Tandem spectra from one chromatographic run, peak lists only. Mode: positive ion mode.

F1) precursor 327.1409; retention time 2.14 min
175.062		724
185.080		754
193.066		4091
219.077		729
280.162		861
283.176		885
307.133		9999
307.220		1005
308.138		2929
327.137		1465

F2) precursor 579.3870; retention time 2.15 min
234.184		835
280.193		7489
281.195		2229
283.175		4392
292.090		781
295.171		690
297.219		9999
298.224		824
547.536		848
579.385		6215

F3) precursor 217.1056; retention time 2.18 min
134.942		1044
156.057		1285
176.974		978
177.011		1175
183.099		450
191.028		956
194.940		802
197.992		1175
200.001		1373
217.105		9999

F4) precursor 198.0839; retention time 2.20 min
95.087		480
132.044		941
145.051		1046
154.059		978
167.023		411
167.066		461
176.066		1050
179.079		457
189.074		461
198.083		9999

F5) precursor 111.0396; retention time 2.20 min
78.000		2822
88.023		9999
96.008		3986
98.029		3742
99.011		3005

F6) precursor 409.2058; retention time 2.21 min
133.058		1193
205.019		1263
211.052		1240
236.881		1450
251.103		1918
346.205		1006
350.169		1029
353.861		1029
406.903		1603
409.210		9999

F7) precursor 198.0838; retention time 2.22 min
138.080		414
154.058		1246
167.062		406
174.979		973
176.070		2873
177.069		502
181.037		868
181.110		341
192.980		615
198.083		9999

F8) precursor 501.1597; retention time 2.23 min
129.102		441
233.052		382
284.122		428
322.131		526
352.159		522
407.491		471
418.847		403
498.300		382
499.206		615
501.157		9999

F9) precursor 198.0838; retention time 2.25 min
110.035		978
130.046		906
132.041		688
145.051		746
154.058		1529
155.059		1072
158.114		717
158.968		790
176.069		848
198.084		9999

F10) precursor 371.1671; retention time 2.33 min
175.053		488
193.065		4001
195.065		418
263.106		1052
327.198		612
351.158		9999
352.161		1806
353.169		503
371.168		1294

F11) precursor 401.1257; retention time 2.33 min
101.058		1136
133.084		2295
145.087		1144
177.112		1249
189.112		796
195.121		751
321.122		1285
327.199		5307
365.148		9999
401.120		1678

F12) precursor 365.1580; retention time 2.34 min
133.084		164
269.027		151
278.013		151
304.042		168
339.864		147
343.160		164
355.254		264
363.159		1228
363.245		257
365.157		9999

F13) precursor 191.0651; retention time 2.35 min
84.960		5583
138.059		4219
139.046		5454
150.092		5064
154.071		9999
162.010		6815
162.054		6815
167.978		1234
169.082		1493

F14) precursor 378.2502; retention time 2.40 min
234.127		2827
242.137		3208
247.115		3103
262.122		3344
332.164		2551
358.888		2827
363.280		3276
375.925		3447
376.655		4379
378.250		9999

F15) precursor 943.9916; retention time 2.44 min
291.086		2297
346.180		3291
409.183		3864
559.645		2507
570.197		2428
570.935		3759
572.229		3759
578.089		2245
632.922		2636
943.994		9999

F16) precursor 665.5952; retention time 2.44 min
183.078		1144
205.091		9999
206.092		547
233.069		404
294.131		668
409.175		2029

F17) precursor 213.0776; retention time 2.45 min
138.031		1335
139.034		1463
144.958		988
145.012		1155
160.988		1271
182.056		2529
192.064		1527
204.026		1117
205.014		1489
213.076		9999

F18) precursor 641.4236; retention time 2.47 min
271.202		9999
272.204		1706
371.228		4633
372.232		583
641.421		2549

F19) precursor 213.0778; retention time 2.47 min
112.014		1495
114.055		1246
138.035		1344
147.039		1233
160.049		4543
160.994		1925
182.060		1385
183.087		2492
205.021		3532
213.079		9999

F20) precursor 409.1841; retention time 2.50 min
128.069		329
179.116		376
261.138		379
346.214		260
358.218		291
379.203		313
380.142		501
394.209		323
407.186		2168
409.183		9999

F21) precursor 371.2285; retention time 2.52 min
133.085		5278
158.096		833
177.117		2881
249.138		989
284.182		946
328.113		1640
355.207		989
369.259		1016
369.302		946
371.229		9999

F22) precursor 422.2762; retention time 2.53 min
182.089		1586
255.915		1268
266.180		1134
307.181		1390
327.011		1537
339.409		1146
383.364		1390
393.415		1195
410.977		1415
422.274		9999

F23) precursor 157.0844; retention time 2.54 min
84.955		519
95.087		871
123.085		185
157.084		9999

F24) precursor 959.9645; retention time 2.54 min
491.154		1672
545.921		1781
563.083		2212
615.861		2536
790.988		1637
893.415		1816
902.064		1421
950.501		1816
957.990		2014
959.956		9999

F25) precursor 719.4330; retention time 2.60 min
120.079		2363
183.073		2510
287.061		2868
305.186		9999
415.256		4409
580.313		2510
642.025		2427
681.783		2405
713.176		2384
719.428		7236

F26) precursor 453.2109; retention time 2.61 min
188.864		108
249.124		115
349.158		124
356.820		124
393.207		147
396.369		120
414.884		147
438.245		199
451.214		1504
453.211		9999

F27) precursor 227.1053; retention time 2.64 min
84.957		1565
85.101		1927
95.081		2075
183.076		1648
184.976		1450
189.046		1334
202.973		1235
209.150		1664
224.109		1730
227.106		9999

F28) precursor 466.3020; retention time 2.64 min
113.119		1041
223.126		947
303.088		1144
324.079		910
350.135		929
407.252		826
410.844		1473
446.862		2036
446.908		1032
466.302		9999

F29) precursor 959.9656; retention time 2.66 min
453.092		1296
501.003		1282
658.707		1296
701.823		1208
755.877		1443
805.374		1208
818.670		1472
929.662		1944
958.000		2356
959.964		9999

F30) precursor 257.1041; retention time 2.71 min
138.036		4621
147.036		2688
160.046		6489
161.054		2142
179.002		1932
181.084		1975
182.059		2436
221.035		1870
235.089		3298
257.104		9999

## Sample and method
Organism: Homo sapiens
MS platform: maXis
Sample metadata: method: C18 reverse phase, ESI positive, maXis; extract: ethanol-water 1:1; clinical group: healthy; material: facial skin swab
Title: Shiseido skin samples
Tags: skin, beauty products
Repository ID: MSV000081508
